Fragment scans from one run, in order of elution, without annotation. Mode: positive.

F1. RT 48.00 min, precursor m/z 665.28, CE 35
MZ	Relative
615.21	20
633.14	16
647.13	100

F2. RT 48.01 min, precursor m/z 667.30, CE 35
MZ	Relative
452.24	6
453.21	9
479.30	7
497.07	5
510.24	18
511.24	32
618.21	12
635.23	25
636.19	100
650.27	4

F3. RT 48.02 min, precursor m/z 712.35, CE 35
MZ	Relative
666.58	8
667.26	100
680.29	4
692.07	6

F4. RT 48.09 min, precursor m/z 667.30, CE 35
MZ	Relative
452.30	16
478.29	10
496.08	7
510.16	40
617.29	10
635.22	100

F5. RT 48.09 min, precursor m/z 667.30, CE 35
MZ	Relative
452.27	15
453.29	11
478.20	9
479.34	6
496.06	8
497.06	5
510.25	44
511.22	32
617.24	10
618.22	9
635.27	100
636.26	94

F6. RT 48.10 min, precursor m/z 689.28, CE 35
MZ	Relative
657.26	100

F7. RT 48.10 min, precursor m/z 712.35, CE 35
MZ	Relative
667.60	52
668.34	100
681.31	9
685.94	5
693.18	9
695.32	6

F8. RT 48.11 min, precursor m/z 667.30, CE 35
MZ	Relative
453.24	5
454.22	11
480.27	7
510.20	8
511.25	23
512.18	29
619.30	10
636.35	33
637.31	100

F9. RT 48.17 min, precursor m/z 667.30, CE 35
MZ	Relative
452.26	15
478.23	9
496.07	6
510.20	40
617.19	10
635.24	100

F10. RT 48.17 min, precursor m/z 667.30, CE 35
MZ	Relative
452.25	14
453.29	6
478.25	8
479.34	5
496.06	7
510.21	40
511.22	20
617.24	8
618.31	8
635.29	100
636.26	61

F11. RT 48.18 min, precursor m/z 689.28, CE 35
MZ	Relative
657.23	100

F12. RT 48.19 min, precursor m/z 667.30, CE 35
MZ	Relative
453.26	6
454.26	9
480.30	5
510.42	9
511.28	12
512.24	24
619.42	6
636.26	20
637.23	100

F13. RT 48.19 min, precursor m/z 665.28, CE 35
MZ	Relative
508.03	5
510.25	26
615.23	17
633.19	18
647.20	100

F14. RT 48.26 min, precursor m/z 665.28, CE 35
MZ	Relative
508.28	15
510.30	47
602.53	5
615.31	10
629.19	8
633.22	21
647.10	100

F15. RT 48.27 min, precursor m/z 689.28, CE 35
MZ	Relative
657.29	100

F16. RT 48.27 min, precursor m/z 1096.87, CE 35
MZ	Relative
405.26	16
477.28	10
495.39	21
510.97	20
580.37	10
608.15	15
625.15	14
673.38	18
683.36	100
782.45	21
974.17	12
1053.54	33
1073.86	10
1078.27	16

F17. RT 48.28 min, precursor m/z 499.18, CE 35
MZ	Relative
159.03	5
173.06	16
187.03	22
197.04	8
205.12	11
214.95	100
233.03	38
319.01	6
336.93	76
341.18	6
377.04	7
455.15	16
481.38	11

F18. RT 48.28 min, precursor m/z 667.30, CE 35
MZ	Relative
453.27	7
454.30	8
479.24	5
480.22	8
498.09	4
510.62	5
511.37	8
512.27	19
619.33	10
636.37	23
637.32	100
651.29	6

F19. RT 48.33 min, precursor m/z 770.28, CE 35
MZ	Relative
235.08	24
252.96	100
263.03	26
270.91	91
368.84	26
386.47	81
460.31	28
472.48	44
548.95	55
734.00	43
738.27	40
740.18	35
747.86	74
753.25	35

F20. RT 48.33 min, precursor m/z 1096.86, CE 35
MZ	Relative
357.61	19
683.19	50
699.53	29
707.37	15
782.33	100
783.51	25
812.36	27
826.60	14
1063.98	15
1071.17	61
1078.34	23
1081.17	54
1084.24	60
1088.07	17

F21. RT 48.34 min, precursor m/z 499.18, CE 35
MZ	Relative
173.11	10
187.05	25
197.06	8
205.11	20
214.98	100
233.04	62
250.97	8
318.46	7
337.01	56
341.18	7
377.13	7
437.30	6
455.32	17
481.29	15

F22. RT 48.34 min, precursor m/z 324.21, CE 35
MZ	Relative
268.13	100

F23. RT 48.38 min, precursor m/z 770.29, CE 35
MZ	Relative
252.98	100
270.37	36
271.12	21
281.11	21
344.63	14
350.99	20
368.92	41
386.46	61
548.61	38
590.06	16
715.86	14
738.35	26
751.46	43
752.11	14

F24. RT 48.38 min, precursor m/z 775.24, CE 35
MZ	Relative
507.19	100
669.06	17

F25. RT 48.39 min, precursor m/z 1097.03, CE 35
MZ	Relative
357.04	21
523.77	21
608.67	21
683.84	35
685.28	18
707.31	23
755.27	20
782.54	100
783.26	14
878.20	14
922.34	14
984.48	32
1058.72	50
1072.26	31

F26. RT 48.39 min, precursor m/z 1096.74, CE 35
MZ	Relative
456.51	18
683.52	32
748.78	37
782.52	54
809.68	32
827.63	26
878.43	29
916.06	52
935.14	21
1048.17	22
1052.27	57
1064.78	28
1069.42	100
1071.94	45

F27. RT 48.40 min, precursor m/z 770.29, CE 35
MZ	Relative
253.00	93
270.89	100
271.82	56
281.74	35
332.93	36
351.67	53
386.17	57
386.80	34
457.85	35
549.71	86
594.61	37
609.38	33
625.29	51
739.22	62

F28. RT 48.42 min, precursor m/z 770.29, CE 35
MZ	Relative
253.06	100
279.85	9
280.87	26
292.93	12
332.02	9
368.98	30
386.55	68
440.24	20
548.58	41
635.37	9
738.41	9
739.89	13
751.12	21
752.33	12

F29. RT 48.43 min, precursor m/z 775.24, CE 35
MZ	Relative
507.14	100
669.15	15

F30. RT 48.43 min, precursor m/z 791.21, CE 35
MZ	Relative
523.16	100
685.08	19

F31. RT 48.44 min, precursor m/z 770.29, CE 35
MZ	Relative
253.93	90
270.48	71
271.91	100
280.92	55
366.89	35
386.86	36
469.04	35
547.62	88
548.54	43
705.89	59
721.21	82
734.64	41
752.49	36
753.65	43

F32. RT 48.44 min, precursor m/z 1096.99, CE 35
MZ	Relative
683.44	56
707.64	56
800.27	39
984.60	35
1014.02	53
1036.52	43
1044.64	40
1059.46	82
1069.55	79
1071.80	100
1074.47	35
1076.02	30
1079.66	34
1082.84	52

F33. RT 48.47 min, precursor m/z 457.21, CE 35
MZ	Relative
148.97	4
150.96	4
165.08	9
191.07	4
209.06	100

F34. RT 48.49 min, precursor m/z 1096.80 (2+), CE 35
MZ	Relative
1132.25	42
1148.83	42
1165.11	57
1181.79	17
1213.02	19
1213.83	22
1219.80	67
1233.35	17
1247.73	100
1248.83	18
1263.53	12
1335.18	22
1358.59	62
1378.20	44

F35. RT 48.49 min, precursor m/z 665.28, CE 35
MZ	Relative
509.19	13
510.26	22
511.25	61
616.14	8
630.26	6
634.11	15
648.19	100

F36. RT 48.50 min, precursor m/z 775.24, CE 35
MZ	Relative
507.17	100
669.07	13
744.90	5

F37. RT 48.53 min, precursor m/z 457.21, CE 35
MZ	Relative
149.05	5
165.06	9
209.04	100

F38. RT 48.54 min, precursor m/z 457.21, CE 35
MZ	Relative
165.05	7
166.08	8
192.14	5
209.06	66
210.03	100
440.13	6

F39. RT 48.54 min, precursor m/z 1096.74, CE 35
MZ	Relative
509.59	31
529.19	24
586.17	33
594.18	30
608.36	25
782.46	28
804.72	100
809.26	39
921.68	24
924.61	22
928.08	31
1076.49	41
1078.46	32
1083.07	18

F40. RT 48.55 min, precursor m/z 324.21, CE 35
MZ	Relative
268.09	100

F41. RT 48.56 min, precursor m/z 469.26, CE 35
MZ	Relative
157.03	23
174.86	30
295.09	26
306.88	39
336.98	38
377.06	37
387.89	31
404.00	33
424.25	25
425.25	22
433.67	54
451.25	100
453.13	22
459.90	33

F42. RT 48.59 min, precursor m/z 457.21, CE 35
MZ	Relative
149.04	4
151.05	5
164.98	10
191.08	4
209.07	100

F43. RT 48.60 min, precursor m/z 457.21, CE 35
MZ	Relative
149.99	6
151.03	7
165.00	11
166.02	10
190.99	4
209.08	74
210.13	100

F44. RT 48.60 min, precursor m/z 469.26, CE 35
MZ	Relative
174.81	38
245.29	19
269.09	17
304.87	42
321.19	24
336.61	30
350.39	17
425.26	24
431.48	16
433.25	23
437.56	26
447.24	20
451.22	100
452.28	24

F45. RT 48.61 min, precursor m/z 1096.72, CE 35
MZ	Relative
463.22	10
568.37	17
609.38	29
683.50	24
685.41	16
782.45	27
788.92	20
934.13	9
973.31	100
1036.70	58
1072.77	11
1075.24	55
1078.03	31
1084.50	87

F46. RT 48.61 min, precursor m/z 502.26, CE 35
MZ	Relative
209.11	6
457.18	100

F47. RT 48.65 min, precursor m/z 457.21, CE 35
MZ	Relative
151.04	6
165.08	11
166.02	6
209.05	68
210.05	100
422.00	4

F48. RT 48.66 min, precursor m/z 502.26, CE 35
MZ	Relative
209.02	6
457.14	100

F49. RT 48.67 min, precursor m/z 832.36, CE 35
MZ	Relative
339.16	8
357.21	10
358.95	7
361.22	7
367.15	10
375.15	16
473.05	100
490.56	44
491.29	42
629.54	7
797.22	9
801.44	14
813.70	25
815.80	9

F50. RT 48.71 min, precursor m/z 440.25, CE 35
MZ	Relative
144.97	5
162.87	16
216.83	8
240.91	6
242.94	13
254.83	5
258.95	46
273.11	7
276.78	11
294.97	100
404.74	8
422.38	10

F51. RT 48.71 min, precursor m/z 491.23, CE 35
MZ	Relative
251.00	11
263.14	50
281.05	11
293.09	8
311.16	16
329.20	23
339.19	22
357.22	100
359.29	9
375.24	62
397.19	21
455.18	5
463.25	12
473.09	23

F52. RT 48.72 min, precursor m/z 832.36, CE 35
MZ	Relative
263.15	7
311.22	7
357.16	14
366.96	11
375.33	9
384.76	9
473.04	100
491.07	66
529.09	9
691.21	10
718.72	9
735.93	14
796.02	7
801.43	7

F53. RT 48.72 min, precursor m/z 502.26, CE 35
MZ	Relative
209.01	6
438.96	20
456.27	4
457.02	100

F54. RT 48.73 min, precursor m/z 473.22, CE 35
MZ	Relative
199.21	4
224.91	4
311.12	6
321.23	5
331.14	8
339.05	13
357.15	10
367.18	100
379.36	8
455.41	6

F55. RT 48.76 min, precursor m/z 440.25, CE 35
MZ	Relative
144.94	5
162.77	16
207.16	4
216.87	7
225.10	8
240.94	8
243.05	13
258.94	39
273.02	10
276.85	18
294.91	100
312.77	4
422.26	7

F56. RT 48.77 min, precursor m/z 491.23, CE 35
MZ	Relative
209.16	10
251.07	11
263.19	40
293.15	8
311.16	17
321.11	6
329.13	24
339.14	19
357.19	100
359.21	9
375.18	60
397.21	21
463.30	7
473.21	31

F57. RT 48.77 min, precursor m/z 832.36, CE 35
MZ	Relative
251.10	18
263.23	16
275.33	10
293.24	9
357.06	51
367.22	32
375.00	9
384.54	15
473.05	100
491.11	66
599.28	10
757.53	10
800.01	10
813.31	11

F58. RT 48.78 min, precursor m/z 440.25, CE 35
MZ	Relative
162.90	10
163.96	11
217.83	8
242.99	8
244.10	8
258.83	36
259.90	37
273.26	8
277.00	8
277.89	14
294.87	46
295.96	100
397.17	33
423.21	27

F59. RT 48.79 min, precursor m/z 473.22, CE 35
MZ	Relative
311.07	6
329.17	6
331.07	4
339.09	11
357.15	14
367.21	100
379.08	5
455.14	4

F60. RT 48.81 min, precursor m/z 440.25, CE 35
MZ	Relative
145.05	8
162.87	12
218.08	12
241.80	9
244.00	9
258.91	30
260.00	31
278.05	10
279.07	9
294.90	69
296.01	100
379.01	8
397.10	28
423.24	23

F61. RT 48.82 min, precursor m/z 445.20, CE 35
MZ	Relative
333.05	100

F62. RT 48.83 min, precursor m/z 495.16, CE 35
MZ	Relative
287.09	7
351.39	4
409.31	5
451.26	100
476.95	14

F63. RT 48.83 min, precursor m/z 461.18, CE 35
MZ	Relative
170.97	24
177.34	36
188.85	27
211.19	26
213.04	28
329.13	100
341.12	36
349.14	89
361.14	21
416.24	30
432.44	26
442.35	37
443.11	24
444.39	40

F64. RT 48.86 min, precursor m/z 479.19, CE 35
MZ	Relative
289.07	11
393.23	10
435.23	100

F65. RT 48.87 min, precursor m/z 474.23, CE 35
MZ	Relative
201.07	23
282.20	35
299.12	20
312.21	21
334.57	22
341.18	23
368.07	61
401.34	22
415.10	51
426.44	27
442.21	37
447.03	43
455.94	100
457.14	72

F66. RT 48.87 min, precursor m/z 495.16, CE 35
MZ	Relative
287.27	4
305.08	6
409.35	13
451.09	100
476.40	8
477.39	11

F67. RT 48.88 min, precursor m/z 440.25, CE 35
MZ	Relative
180.87	14
238.25	12
244.07	29
253.07	13
258.88	72
260.00	44
274.09	13
276.97	13
279.16	23
294.88	51
295.92	100
396.60	13
397.34	39
423.19	57

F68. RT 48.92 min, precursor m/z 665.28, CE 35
MZ	Relative
615.24	9
633.21	7
647.21	100

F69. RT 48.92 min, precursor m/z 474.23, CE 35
MZ	Relative
195.88	26
227.84	22
297.48	25
368.19	42
384.39	47
391.42	41
400.07	21
415.05	33
432.13	40
432.76	18
436.29	27
438.27	25
445.98	58
456.18	100

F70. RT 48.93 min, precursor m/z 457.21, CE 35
MZ	Relative
192.39	12
193.08	6
209.13	24
211.15	17
271.01	6
309.23	14
319.80	6
337.30	9
355.13	7
412.76	7
423.16	24
441.05	100
441.87	9
447.89	8

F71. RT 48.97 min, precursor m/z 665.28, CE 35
MZ	Relative
615.29	12
633.33	5
647.12	100

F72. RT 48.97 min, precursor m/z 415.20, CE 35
MZ	Relative
132.98	13
162.99	14
176.80	16
189.16	10
208.96	32
225.28	10
267.19	17
273.07	10
281.03	13
309.47	23
340.02	97
383.12	18
397.24	100
407.05	13

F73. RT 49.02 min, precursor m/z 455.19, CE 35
MZ	Relative
188.93	7
191.12	21
207.13	9
293.22	100
437.13	16

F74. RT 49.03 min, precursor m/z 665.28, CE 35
MZ	Relative
615.14	16
633.26	5
647.18	100

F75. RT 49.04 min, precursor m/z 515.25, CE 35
MZ	Relative
191.12	67
209.07	9
288.62	7
306.97	9
335.17	9
352.85	7
394.84	6
429.24	5
460.87	71
471.32	7
479.00	36
497.08	100

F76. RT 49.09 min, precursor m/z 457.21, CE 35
MZ	Relative
149.10	5
149.99	7
151.04	10
152.04	9
164.92	10
166.05	10
192.13	5
194.17	5
209.06	71
210.08	100
422.20	11
439.70	8
440.36	10

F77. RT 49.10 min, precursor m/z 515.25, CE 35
MZ	Relative
191.08	63
209.06	16
271.06	6
289.12	6
306.85	11
352.87	6
395.15	10
460.99	100
471.11	9
479.04	35
496.48	20
497.17	100

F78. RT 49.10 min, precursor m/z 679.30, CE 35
MZ	Relative
464.26	13
490.26	8
508.15	7
522.11	28
603.17	5
611.23	5
629.20	12
643.23	10
647.19	100
661.16	5

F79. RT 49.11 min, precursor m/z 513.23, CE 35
MZ	Relative
189.11	25
191.00	24
207.09	100
270.98	6
297.20	27
315.22	30
394.02	9
414.71	11
441.12	12
459.01	28
477.03	91
494.99	61
496.39	10
504.66	7

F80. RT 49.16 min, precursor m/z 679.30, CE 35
MZ	Relative
401.11	4
464.21	14
490.20	12
508.13	8
522.16	29
603.29	4
611.21	5
629.30	12
643.26	7
647.20	100

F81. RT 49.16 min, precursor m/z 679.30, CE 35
MZ	Relative
401.16	5
464.19	16
465.35	6
490.20	11
491.30	5
508.08	9
522.17	32
523.18	14
629.21	12
630.27	7
643.22	8
644.28	5
647.20	100
648.29	62

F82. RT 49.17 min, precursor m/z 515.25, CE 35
MZ	Relative
191.00	48
209.05	27
271.03	11
289.03	4
306.99	10
335.19	4
352.69	8
394.81	5
429.13	5
460.95	100
471.25	4
479.03	52
497.04	94

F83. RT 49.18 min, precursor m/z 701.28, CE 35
MZ	Relative
669.28	100

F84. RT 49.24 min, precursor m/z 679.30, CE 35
MZ	Relative
401.20	4
464.31	14
490.14	11
508.13	8
522.13	27
603.29	4
611.18	5
629.27	12
643.21	7
647.18	100

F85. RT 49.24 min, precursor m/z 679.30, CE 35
MZ	Relative
401.19	4
464.31	13
490.20	10
508.09	9
522.20	32
523.17	6
603.22	5
611.24	5
629.23	11
643.23	8
647.18	100
648.21	23

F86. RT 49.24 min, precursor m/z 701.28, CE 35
MZ	Relative
669.27	100

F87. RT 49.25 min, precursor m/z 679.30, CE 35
MZ	Relative
465.24	5
466.26	8
492.29	7
510.15	6
523.15	8
524.16	19
613.28	4
631.20	11
645.28	7
649.17	100
663.26	4

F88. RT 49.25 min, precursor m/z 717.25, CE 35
MZ	Relative
685.22	100

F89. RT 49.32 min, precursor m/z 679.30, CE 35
MZ	Relative
401.20	5
464.25	13
465.28	4
490.20	10
491.23	4
508.12	9
522.16	32
523.20	11
611.31	4
629.21	11
630.31	6
643.20	8
647.21	100
648.20	42

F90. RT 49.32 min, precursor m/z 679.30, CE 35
MZ	Relative
465.19	15
466.29	9
491.17	11
492.27	8
509.09	8
522.28	11
523.23	28
524.17	25
630.23	9
631.17	15
645.30	8
647.42	10
648.36	95
649.26	100

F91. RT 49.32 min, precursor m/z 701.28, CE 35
MZ	Relative
669.27	100

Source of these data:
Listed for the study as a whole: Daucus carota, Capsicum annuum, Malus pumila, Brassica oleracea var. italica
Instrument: LTQ-FT (Thermo Fisher Scientific)
Sample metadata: organism: Cucurbita maxima; tissue: fruit; isolate: KDRI2022_SE62_KP014
Dataset: LC-MS analysis of 15 vegetables and fruits
Repository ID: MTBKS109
